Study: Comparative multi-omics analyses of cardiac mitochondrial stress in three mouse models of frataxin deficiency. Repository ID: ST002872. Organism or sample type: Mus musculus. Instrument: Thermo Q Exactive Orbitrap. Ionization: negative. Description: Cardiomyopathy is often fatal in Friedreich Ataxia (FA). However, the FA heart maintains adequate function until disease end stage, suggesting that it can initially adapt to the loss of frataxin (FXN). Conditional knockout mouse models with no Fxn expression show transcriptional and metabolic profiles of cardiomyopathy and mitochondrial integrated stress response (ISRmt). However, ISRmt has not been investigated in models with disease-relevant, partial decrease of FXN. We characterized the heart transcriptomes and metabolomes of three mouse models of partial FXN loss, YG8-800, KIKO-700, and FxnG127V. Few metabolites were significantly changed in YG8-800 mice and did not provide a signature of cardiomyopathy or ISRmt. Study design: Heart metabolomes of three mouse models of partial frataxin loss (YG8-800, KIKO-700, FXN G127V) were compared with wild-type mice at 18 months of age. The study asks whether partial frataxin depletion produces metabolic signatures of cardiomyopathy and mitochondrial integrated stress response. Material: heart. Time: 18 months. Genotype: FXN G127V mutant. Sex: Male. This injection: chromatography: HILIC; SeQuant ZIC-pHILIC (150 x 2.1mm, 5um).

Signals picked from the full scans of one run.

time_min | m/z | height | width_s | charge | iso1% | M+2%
10.88 | 662.602 | 6.6e4 | 10 | - | - | -
10.88 | 350.114 | 5.9e4 | 11 | - | - | -
10.88 | 286.912 | 5.6e4 | 9 | - | - | -
10.88 | 138.031 | 5.2e4 | 37 | - | - | -
10.88 | 187.097 | 4.3e4 | 128 | - | - | -
10.88 | 147.041 | 4.0e4 | 9 | - | - | -
10.88 | 190.036 | 3.9e4 | 22 | - | - | -
10.88 | 212.928 | 3.7e4 | 9 | - | - | -
10.88 | 146.867 | 3.6e4 | 10 | - | - | -
10.88 | 778.017 | 3.1e4 | 6 | - | - | -
10.88 | 83.014 | 2.9e4 | 23 | - | - | -
10.88 | 206.030 | 2.8e4 | 21 | - | - | -
10.88 | 187.072 | 2.6e4 | 20 | - | - | -
10.88 | 118.041 | 2.4e4 | 50 | - | - | -
10.90 | 132.954 | 1.3e5 | 12 | - | - | -
10.90 | 254.882 | 1.1e5 | 11 | - | - | -
10.90 | 94.990 | 1.1e5 | 22 | - | - | -
10.90 | 192.023 | 1.1e5 | 23 | - | - | -
10.90 | 252.884 | 9.4e4 | 11 | - | - | -
10.90 | 404.104 | 5.8e4 | 16 | - | - | -
10.90 | 246.057 | 5.2e4 | 15 | - | - | -
10.90 | 336.141 | 4.7e4 | 9 | - | - | -
10.90 | 176.981 | 4.6e4 | 26 | - | - | -
10.90 | 154.934 | 4.3e4 | 16 | - | - | -
10.90 | 372.118 | 4.2e4 | 10 | - | - | -
10.90 | 877.157 | 4.0e4 | 5 | - | - | -
10.90 | 189.005 | 4.0e4 | 11 | - | - | -
10.90 | 339.063 | 3.6e4 | 5 | - | - | -
10.90 | 259.051 | 3.4e4 | 10 | - | - | -
10.90 | 158.040 | 2.3e4 | 7 | - | - | -
10.90 | 191.010 | 2.2e4 | 22 | - | - | -
10.92 | 168.914 | 6.6e4 | 15 | - | - | -
10.92 | 272.007 | 6.2e4 | 6 | - | - | -
10.92 | 231.098 | 5.9e4 | 18 | - | - | -
10.92 | 170.911 | 4.6e4 | 13 | - | - | -
10.92 | 144.006 | 3.8e4 | 23 | - | - | -
10.92 | 194.955 | 2.9e4 | 11 | - | - | -
10.92 | 139.999 | 2.6e4 | 29 | - | - | -
10.92 | 180.041 | 2.3e4 | 38 | - | - | -
10.94 | 140.012 | 1.1e5 | 9 | - | - | -
10.94 | 135.945 | 7.7e4 | 18 | - | - | -
10.94 | 116.972 | 7.0e4 | 23 | - | - | -
10.94 | 228.000 | 4.4e4 | 21 | - | - | -
10.94 | 293.099 | 4.2e4 | 5 | - | - | -
10.94 | 142.009 | 3.9e4 | 7 | - | - | -
10.94 | 259.093 | 3.7e4 | 9 | - | - | -
10.94 | 320.039 | 3.3e4 | 9 | - | - | -
10.94 | 112.988 | 3.1e4 | 28 | - | - | -
10.94 | 118.969 | 2.9e4 | 22 | - | - | -
10.94 | 142.917 | 2.0e4 | 9 | - | - | -
10.96 | 266.088 | 1.3e5 | 9 | - | - | -
10.96 | 161.994 | 6.4e4 | 7 | - | - | -
10.96 | 299.103 | 6.0e4 | 5 | - | - | -
10.96 | 298.104 | 5.8e4 | 7 | - | - | -
10.96 | 106.039 | 5.2e4 | 11 | - | - | -
10.96 | 134.865 | 4.8e4 | 21 | - | - | -
10.96 | 104.039 | 4.7e4 | 12 | - | - | -
10.96 | 216.994 | 4.2e4 | 21 | - | - | -
10.96 | 183.006 | 4.2e4 | 17 | - | - | -
10.96 | 302.055 | 4.1e4 | 21 | - | - | -
10.96 | 162.077 | 3.9e4 | 22 | - | - | -
10.96 | 116.983 | 3.1e4 | 24 | - | - | -
10.96 | 128.010 | 3.1e4 | 49 | - | - | -
10.96 | 209.066 | 3.0e4 | 6 | - | - | -
10.96 | 197.808 | 2.9e4 | 17 | - | - | -
10.96 | 137.940 | 2.8e4 | 6 | - | - | -
10.96 | 332.058 | 2.6e4 | 6 | - | - | -
10.96 | 232.082 | 2.1e4 | 11 | - | - | -
10.98 | 204.034 | 1.1e5 | 10 | - | - | -
10.98 | 214.996 | 1.1e5 | 22 | - | - | -
10.98 | 686.099 | 9.3e4 | 7 | - | - | -
10.98 | 268.050 | 8.4e4 | 10 | - | - | -
10.98 | 192.958 | 7.2e4 | 23 | - | - | -
10.98 | 127.999 | 6.0e4 | 5 | - | - | -
10.98 | 236.077 | 4.4e4 | 19 | - | - | -
10.98 | 493.052 | 4.3e4 | 6 | - | - | -
10.98 | 193.035 | 3.5e4 | 13 | - | - | -
10.98 | 104.040 | 2.8e4 | 8 | - | - | -
11.00 | 343.082 | 7.6e4 | 9 | - | - | -
11.00 | 184.061 | 5.6e4 | 27 | - | - | -
11.00 | 73.905 | 3.7e4 | 5 | - | - | -
11.00 | 232.047 | 2.7e4 | 12 | - | - | -
11.03 | 444.033 | 1.3e5 | 13 | - | - | -
11.03 | 409.051 | 4.9e4 | 8 | - | - | -
11.03 | 753.085 | 4.6e4 | 10 | - | - | -
11.03 | 202.072 | 3.8e4 | 17 | - | - | -
11.03 | 414.119 | 3.6e4 | 6 | - | - | -
11.03 | 664.175 | 3.3e4 | 10 | - | - | -
11.03 | 270.946 | 3.2e4 | 7 | - | - | -
11.05 | 382.033 | 1.1e5 | 11 | - | - | -
11.05 | 272.045 | 6.1e4 | 15 | - | - | -
11.05 | 512.103 | 5.4e4 | 7 | - | - | -
11.05 | 178.050 | 4.0e4 | 418 | - | - | -
11.05 | 353.048 | 3.6e4 | 22 | - | - | -
11.05 | 272.944 | 3.5e4 | 8 | - | - | -
11.05 | 200.056 | 3.3e4 | 16 | - | - | -
11.05 | 818.133 | 2.6e4 | 5 | - | - | -
11.05 | 128.046 | 2.4e4 | 21 | - | - | -
11.05 | 159.102 | 2.3e4 | 7 | - | - | -
11.05 | 553.128 | 2.2e4 | 6 | - | - | -
11.07 | 542.114 | 6.4e4 | 16 | - | - | -
11.07 | 556.093 | 5.8e4 | 13 | - | - | -
11.07 | 346.228 | 5.6e4 | 12 | - | - | -
11.07 | 301.033 | 3.9e4 | 12 | - | - | -
11.07 | 613.151 | 3.3e4 | 10 | - | - | -
11.09 | 73.793 | 9.9e4 | 12 | - | - | -
11.09 | 78.958 | 8.5e4 | 13 | - | - | -
11.09 | 77.015 | 6.1e4 | 12 | - | - | -
11.09 | 78.958 | 5.7e4 | 26 | - | - | -
11.09 | 128.030 | 4.9e4 | 16 | - | - | -
11.09 | 73.905 | 4.3e4 | 8 | - | - | -
11.09 | 129.092 | 2.9e4 | 12 | - | - | -
11.09 | 227.202 | 2.5e4 | 96 | - | - | -
11.09 | 583.140 | 2.1e4 | 8 | - | - | -
11.09 | 294.029 | 1.8e4 | 11 | - | - | -
11.11 | 86.516 | 1.0e5 | 15 | - | - | -
11.11 | 199.170 | 3.0e4 | 21 | - | - | -
11.11 | 196.061 | 2.6e4 | 12 | - | - | -
11.11 | 77.128 | 2.4e4 | 10 | - | - | -
11.11 | 163.004 | 2.4e4 | 26 | - | - | -
11.11 | 182.009 | 2.2e4 | 21 | - | - | -
11.11 | 712.091 | 2.2e4 | 7 | - | - | -
11.13 | 218.035 | 9.7e4 | 12 | - | - | -
11.13 | 445.981 | 8.7e4 | 12 | - | - | -
11.13 | 249.055 | 8.0e4 | 15 | - | - | -
11.13 | 356.103 | 3.1e4 | 15 | - | - | -
11.13 | 220.032 | 3.0e4 | 7 | - | - | -
11.13 | 443.038 | 2.2e4 | 6 | - | - | -
11.13 | 185.045 | 2.0e4 | 7 | - | - | -
11.15 | 257.176 | 3.9e4 | 121 | - | - | -
11.15 | 151.061 | 3.5e4 | 137 | - | - | -
11.15 | 78.959 | 3.3e4 | 22 | - | - | -
11.15 | 980.184 | 3.3e4 | 11 | - | - | -
11.15 | 263.035 | 2.3e4 | 17 | - | - | -
11.15 | 192.103 | 2.1e4 | 12 | - | - | -
11.15 | 96.967 | 1.9e4 | 8 | - | - | -
11.15 | 153.055 | 1.6e4 | 10 | - | - | -
11.17 | 876.184 | 6.6e4 | 10 | - | - | -
11.17 | 134.025 | 4.5e4 | 61 | - | - | -
11.17 | 146.013 | 2.7e4 | 27 | - | - | -
11.17 | 504.045 | 2.6e4 | 12 | - | - | -
11.17 | 148.040 | 2.6e4 | 41 | - | - | -
11.17 | 253.093 | 2.3e4 | 35 | - | - | -
11.17 | 304.050 | 1.7e4 | 11 | - | - | -
11.19 | 341.109 | 1.0e5 | 18 | - | - | -
11.19 | 233.155 | 4.6e4 | 108 | - | - | -
11.19 | 187.061 | 2.2e4 | 21 | - | - | -
11.19 | 386.002 | 2.1e4 | 10 | - | - | -
11.21 | 401.130 | 5.6e4 | 18 | - | - | -
11.21 | 228.064 | 5.1e4 | 12 | - | - | -
11.21 | 72.574 | 4.9e4 | 10 | - | - | -
11.21 | 297.022 | 3.1e4 | 16 | - | - | -
11.21 | 388.001 | 2.7e4 | 7 | - | - | -
11.21 | 297.076 | 2.5e4 | 7 | - | - | -
11.21 | 114.030 | 2.1e4 | 26 | - | - | -
11.21 | 163.051 | 2.1e4 | 13 | - | - | -
11.21 | 72.573 | 2.0e4 | 11 | - | - | -
11.21 | 122.985 | 1.8e4 | 13 | - | - | -
11.23 | 836.204 | 3.7e4 | 10 | - | - | -
11.23 | 154.025 | 3.0e4 | 12 | - | - | -
11.23 | 121.040 | 2.9e4 | 86 | - | - | -
11.23 | 120.035 | 2.0e4 | 30 | - | - | -
11.23 | 133.041 | 1.9e4 | 9 | - | - | -
11.25 | 142.014 | 3.1e4 | 17 | - | - | -
11.25 | 112.056 | 2.6e4 | 41 | - | - | -
11.25 | 125.900 | 2.1e4 | 10 | - | - | -
11.25 | 168.005 | 1.8e4 | 21 | - | - | -
11.25 | 96.020 | 1.6e4 | 7 | - | - | -
11.25 | 144.981 | 1.4e4 | 10 | - | - | -
11.25 | 181.091 | 1.3e4 | 17 | - | - | -
11.27 | 675.121 | 8.2e4 | 16 | 1 | 26 | -
11.27 | 671.156 | 6.2e4 | 13 | - | - | -
11.27 | 960.222 | 3.7e4 | 9 | - | - | -
11.27 | 150.001 | 3.3e4 | 41 | - | - | -
11.27 | 191.035 | 2.1e4 | 11 | - | - | -
11.27 | 168.066 | 2.1e4 | 16 | - | - | -
11.27 | 205.035 | 2.0e4 | 20 | - | - | -
11.27 | 318.076 | 1.9e4 | 13 | - | - | -
11.27 | 112.988 | 1.9e4 | 9 | - | - | -
11.29 | 489.142 | 5.9e4 | 10 | - | - | -
11.29 | 76.521 | 4.9e4 | 13 | - | - | -
11.29 | 243.098 | 3.8e4 | 15 | - | - | -
11.29 | 404.043 | 2.7e4 | 7 | - | - | -
11.29 | 169.098 | 2.1e4 | 13 | - | - | -
11.29 | 118.005 | 1.6e4 | 12 | - | - | -
11.29 | 193.062 | 1.5e4 | 15 | - | - | -
11.31 | 272.089 | 9.7e4 | 15 | - | - | -
11.31 | 498.103 | 7.4e4 | 13 | - | - | -
11.31 | 195.041 | 2.2e4 | 12 | - | - | -
11.31 | 149.988 | 2.2e4 | 10 | - | - | -
11.31 | 113.989 | 2.2e4 | 18 | - | - | -
11.31 | 285.022 | 1.6e4 | 11 | - | - | -
11.33 | 127.999 | 4.6e4 | 22 | - | - | -
11.33 | 179.045 | 4.2e4 | 53 | - | - | -
11.33 | 163.061 | 1.9e4 | 15 | - | - | -
11.33 | 403.555 | 1.4e4 | 12 | - | - | -
11.35 | 631.176 | 8.4e4 | 10 | - | - | -
11.35 | 123.902 | 7.4e4 | 108 | - | - | -
11.35 | 150.001 | 4.2e4 | 30 | - | - | -
11.35 | 982.202 | 4.1e4 | 9 | - | - | -
11.35 | 406.001 | 3.1e4 | 11 | - | - | -
11.35 | 125.900 | 2.6e4 | 7 | - | - | -
11.35 | 278.034 | 2.5e4 | 11 | - | - | -
11.35 | 254.015 | 2.3e4 | 11 | - | - | -
11.35 | 190.051 | 2.3e4 | 21 | - | - | -
11.35 | 796.225 | 2.2e4 | 7 | - | - | -
11.35 | 119.039 | 2.1e4 | 6 | - | - | -
11.35 | 135.056 | 2.0e4 | 18 | - | - | -
11.35 | 112.048 | 1.6e4 | 7 | - | - | -
11.35 | 305.931 | 1.6e4 | 7 | - | - | -
11.37 | 431.091 | 1.2e5 | 16 | 1 | 19 | -
11.37 | 635.143 | 1.2e5 | 10 | 1 | 30 | -
11.37 | 356.059 | 6.7e4 | 13 | - | - | -
11.37 | 139.051 | 4.1e4 | 116 | - | - | -
11.37 | 404.054 | 2.7e4 | 15 | - | - | -
11.37 | 150.042 | 2.4e4 | 26 | - | - | -
11.37 | 304.061 | 2.1e4 | 17 | - | - | -
11.37 | 166.054 | 1.7e4 | 10 | - | - | -
11.39 | 503.112 | 7.4e4 | 7 | - | - | -
11.39 | 174.017 | 7.0e4 | 13 | - | - | -
11.39 | 321.087 | 4.8e4 | 26 | - | - | -
11.39 | 491.076 | 3.3e4 | 7 | - | - | -
11.39 | 657.123 | 2.9e4 | 10 | - | - | -
11.39 | 76.012 | 2.7e4 | 85 | - | - | -
11.39 | 233.030 | 2.6e4 | 49 | - | - | -
11.39 | 186.041 | 2.0e4 | 17 | - | - | -
11.39 | 137.010 | 1.7e4 | 21 | - | - | -
11.41 | 475.112 | 8.8e4 | 9 | - | - | -
11.41 | 281.027 | 5.8e4 | 11 | - | - | -
11.41 | 148.044 | 2.2e4 | 30 | - | - | -
11.43 | 267.066 | 1.2e5 | 17 | - | - | -
11.43 | 488.162 | 7.7e4 | 10 | - | - | -
11.43 | 127.999 | 6.9e4 | 10 | - | - | -
11.43 | 268.086 | 6.1e4 | 11 | - | - | -
11.43 | 156.001 | 2.5e4 | 23 | - | - | -
11.43 | 334.071 | 2.5e4 | 10 | - | - | -
11.43 | 216.087 | 2.5e4 | 67 | - | - | -
11.43 | 493.128 | 2.4e4 | 10 | - | - | -
11.43 | 138.982 | 2.1e4 | 26 | - | - | -
11.45 | 493.109 | 1.1e5 | 15 | - | - | -
11.45 | 497.094 | 5.8e4 | 12 | - | - | -
11.45 | 178.014 | 4.7e4 | 514 | - | - | -
11.45 | 146.289 | 4.2e4 | 15 | - | - | -
11.45 | 87.045 | 4.2e4 | 21 | - | - | -
11.45 | 204.004 | 2.9e4 | 17 | - | - | -
11.45 | 247.093 | 2.6e4 | 8 | - | - | -
11.45 | 335.065 | 2.0e4 | 6 | - | - | -
11.45 | 388.100 | 1.9e4 | 10 | - | - | -
11.47 | 245.971 | 1.3e5 | 15 | - | - | -
11.47 | 315.069 | 1.2e5 | 12 | 1 | 22 | -
11.47 | 515.091 | 1.1e5 | 13 | - | - | -
11.47 | 183.971 | 9.1e4 | 15 | - | - | -
11.47 | 86.025 | 5.7e4 | 418 | - | - | -
11.47 | 145.805 | 5.6e4 | 12 | - | - | -
11.47 | 228.036 | 4.8e4 | 16 | - | - | -
11.47 | 413.080 | 4.4e4 | 11 | - | - | -
11.47 | 162.031 | 3.8e4 | 52 | - | - | -
11.47 | 329.112 | 3.3e4 | 10 | - | - | -
11.47 | 126.003 | 3.2e4 | 22 | - | - | -
11.47 | 232.082 | 3.1e4 | 27 | - | - | -
11.47 | 172.061 | 3.0e4 | 71 | - | - | -
11.47 | 157.062 | 2.7e4 | 28 | - | - | -
11.47 | 424.033 | 2.7e4 | 13 | - | - | -
11.47 | 144.038 | 2.2e4 | 22 | - | - | -
11.47 | 423.030 | 2.0e4 | 9 | - | - | -
11.47 | 117.075 | 2.0e4 | 73 | - | - | -
11.47 | 139.023 | 1.8e4 | 27 | - | - | -
11.47 | 353.037 | 1.7e4 | 7 | - | - | -
11.47 | 134.049 | 1.4e4 | 10 | - | - | -
11.49 | 133.999 | 7.9e4 | 134 | - | - | -
11.49 | 193.035 | 4.9e4 | 17 | - | - | -
11.49 | 185.057 | 4.3e4 | 13 | - | - | -
11.49 | 163.015 | 3.8e4 | 119 | - | - | -
11.49 | 124.051 | 3.4e4 | 59 | - | - | -
11.49 | 202.072 | 3.3e4 | 16 | - | - | -
11.49 | 169.050 | 2.8e4 | 44 | - | - | -
11.49 | 146.475 | 2.4e4 | 10 | - | - | -
11.49 | 148.015 | 2.2e4 | 33 | - | - | -
11.49 | 119.024 | 2.0e4 | 8 | - | - | -
11.51 | 293.099 | 1.3e5 | 12 | - | - | -
11.51 | 304.078 | 8.9e4 | 13 | - | - | -
11.51 | 293.042 | 4.8e4 | 11 | - | - | -
11.51 | 478.099 | 4.4e4 | 10 | - | - | -
11.51 | 331.055 | 3.9e4 | 12 | - | - | -
11.51 | 353.027 | 3.8e4 | 12 | - | - | -
11.51 | 169.062 | 3.3e4 | 121 | - | - | -
11.51 | 484.116 | 3.1e4 | 11 | - | - | -
11.51 | 144.007 | 3.0e4 | 22 | - | - | -
11.51 | 486.091 | 3.0e4 | 7 | - | - | -
11.51 | 357.133 | 2.8e4 | 8 | - | - | -
11.51 | 145.618 | 2.8e4 | 10 | - | - | -
11.51 | 464.109 | 2.7e4 | 7 | - | - | -
11.51 | 112.987 | 2.1e4 | 6 | - | - | -
11.51 | 506.098 | 2.0e4 | 8 | - | - | -
11.51 | 211.001 | 1.9e4 | 10 | - | - | -
11.53 | 455.095 | 9.5e4 | 11 | - | - | -
11.53 | 146.064 | 8.8e4 | 8 | - | - | -
11.53 | 244.022 | 8.2e4 | 15 | - | - | -
11.53 | 317.057 | 7.5e4 | 12 | - | - | -
11.53 | 201.981 | 5.0e4 | 13 | - | - | -
11.53 | 152.002 | 4.6e4 | 15 | - | - | -
11.53 | 337.050 | 4.4e4 | 10 | - | - | -
11.53 | 203.067 | 4.0e4 | 13 | - | - | -
11.53 | 537.072 | 3.3e4 | 11 | - | - | -
11.53 | 280.103 | 3.1e4 | 8 | - | - | -
11.53 | 151.999 | 2.9e4 | 183 | - | - | -
11.53 | 516.094 | 2.8e4 | 12 | - | - | -
11.53 | 477.077 | 2.7e4 | 7 | - | - | -
11.53 | 231.023 | 2.3e4 | 12 | - | - | -
11.53 | 171.041 | 2.0e4 | 20 | - | - | -
11.53 | 136.015 | 1.9e4 | 10 | - | - | -
11.55 | 244.014 | 7.4e4 | 17 | - | - | -
11.55 | 650.214 | 5.3e4 | 10 | - | - | -
11.55 | 113.061 | 3.7e4 | 63 | - | - | -
11.55 | 100.961 | 3.5e4 | 113 | - | - | -
11.55 | 500.081 | 3.2e4 | 11 | - | - | -
11.55 | 128.042 | 3.0e4 | 28 | - | - | -
11.55 | 83.014 | 2.5e4 | 44 | - | - | -
11.55 | 136.991 | 2.4e4 | 45 | - | - | -
11.55 | 317.065 | 2.3e4 | 7 | - | - | -
11.57 | 146.025 | 8.4e4 | 365 | - | - | -
11.57 | 266.005 | 5.0e4 | 12 | - | - | -
11.57 | 416.141 | 4.8e4 | 10 | - | - | -
11.57 | 146.031 | 4.7e4 | 11 | - | - | -
11.57 | 100.040 | 4.2e4 | 55 | - | - | -
11.57 | 114.002 | 2.2e4 | 22 | - | - | -
11.57 | 220.028 | 2.0e4 | 9 | - | - | -
11.59 | 766.106 | 1.2e5 | 15 | 1 | 34 | -
11.59 | 127.999 | 7.1e4 | 23 | - | - | -
11.59 | 656.134 | 4.1e4 | 6 | - | - | -
11.59 | 129.032 | 3.5e4 | 32 | - | - | -
11.59 | 165.067 | 3.5e4 | 116 | - | - | -
11.59 | 154.025 | 3.2e4 | 5 | - | - | -
11.59 | 180.066 | 2.7e4 | 101 | - | - | -
11.59 | 704.109 | 2.6e4 | 7 | - | - | -
11.59 | 97.029 | 2.2e4 | 50 | - | - | -
11.59 | 171.030 | 2.2e4 | 17 | - | - | -
11.61 | 634.152 | 1.1e5 | 7 | 1 | 25 | -
11.61 | 302.055 | 6.5e4 | 13 | - | - | -
11.61 | 122.033 | 4.2e4 | 80 | - | - | -
11.61 | 181.062 | 2.6e4 | 68 | - | - | -
11.61 | 164.994 | 2.6e4 | 73 | - | - | -
11.61 | 204.030 | 2.1e4 | 60 | - | - | -
11.61 | 182.009 | 2.1e4 | 16 | - | - | -
11.61 | 165.055 | 1.6e4 | 7 | - | - | -
11.61 | 126.905 | 1.3e4 | 15 | - | - | -
11.63 | 110.008 | 1.0e5 | 154 | - | - | -
11.63 | 324.086 | 9.8e4 | 11 | - | - | -
11.63 | 128.030 | 6.5e4 | 23 | - | - | -
11.63 | 294.083 | 5.6e4 | 7 | - | - | -
11.63 | 337.078 | 5.1e4 | 14 | - | - | -
11.63 | 317.030 | 3.2e4 | 5 | - | - | -
11.63 | 118.005 | 2.2e4 | 64 | - | - | -
11.63 | 208.061 | 2.0e4 | 33 | - | - | -
11.63 | 137.940 | 2.0e4 | 38 | - | - | -
11.63 | 279.083 | 1.9e4 | 5 | - | - | -
11.63 | 109.008 | 1.8e4 | 16 | - | - | -
11.63 | 132.982 | 1.6e4 | 11 | - | - | -
11.65 | 251.052 | 9.1e4 | 16 | - | - | -
11.65 | 323.047 | 5.8e4 | 7 | - | - | -
11.65 | 132.022 | 4.6e4 | 11 | - | - | -
11.65 | 402.125 | 4.6e4 | 10 | - | - | -
11.65 | 788.088 | 4.3e4 | 17 | - | - | -
11.65 | 121.004 | 2.0e4 | 9 | - | - | -
11.65 | 423.030 | 1.8e4 | 20 | - | - | -
11.65 | 119.025 | 1.6e4 | 11 | - | - | -
11.68 | 131.991 | 9.2e4 | 18 | - | - | -
11.68 | 132.071 | 6.8e4 | 16 | - | - | -
11.68 | 501.075 | 6.6e4 | 16 | - | - | -
11.68 | 383.551 | 5.1e4 | 16 | - | - | -
11.68 | 441.079 | 3.4e4 | 7 | - | - | -
11.68 | 192.030 | 3.1e4 | 100 | - | - | -
11.68 | 450.067 | 3.0e4 | 5 | - | - | -
11.68 | 254.053 | 2.9e4 | 22 | - | - | -
11.68 | 523.076 | 2.9e4 | 11 | - | - | -
11.68 | 146.013 | 2.9e4 | 28 | - | - | -
11.68 | 169.087 | 2.8e4 | 119 | - | - | -
11.68 | 456.085 | 2.7e4 | 6 | - | - | -
11.68 | 269.088 | 2.6e4 | 20 | - | - | -
11.68 | 213.017 | 2.5e4 | 15 | - | - | -
11.68 | 169.025 | 1.8e4 | 19 | - | - | -
11.68 | 190.051 | 1.7e4 | 39 | - | - | -
11.68 | 185.118 | 1.6e4 | 6 | - | - | -
11.68 | 112.012 | 1.6e4 | 7 | - | - | -
11.70 | 642.119 | 6.4e4 | 10 | - | - | -
11.70 | 428.026 | 3.2e4 | 11 | - | - | -
11.70 | 196.061 | 2.6e4 | 34 | - | - | -
11.70 | 343.118 | 1.9e4 | 11 | - | - | -
11.70 | 131.054 | 1.6e4 | 17 | - | - | -
11.72 | 216.013 | 6.3e4 | 289 | - | - | -
11.72 | 139.003 | 4.8e4 | 114 | - | - | -
11.72 | 152.046 | 4.7e4 | 330 | - | - | -
11.72 | 479.093 | 4.7e4 | 15 | - | - | -
11.72 | 159.030 | 4.1e4 | 416 | - | - | -
11.72 | 230.007 | 3.6e4 | 14 | - | - | -
11.72 | 461.096 | 2.4e4 | 10 | - | - | -
11.72 | 661.127 | 2.3e4 | 10 | - | - | -
11.72 | 140.071 | 2.1e4 | 34 | - | - | -
11.72 | 137.967 | 1.7e4 | 11 | - | - | -
11.72 | 255.046 | 1.6e4 | 10 | - | - | -
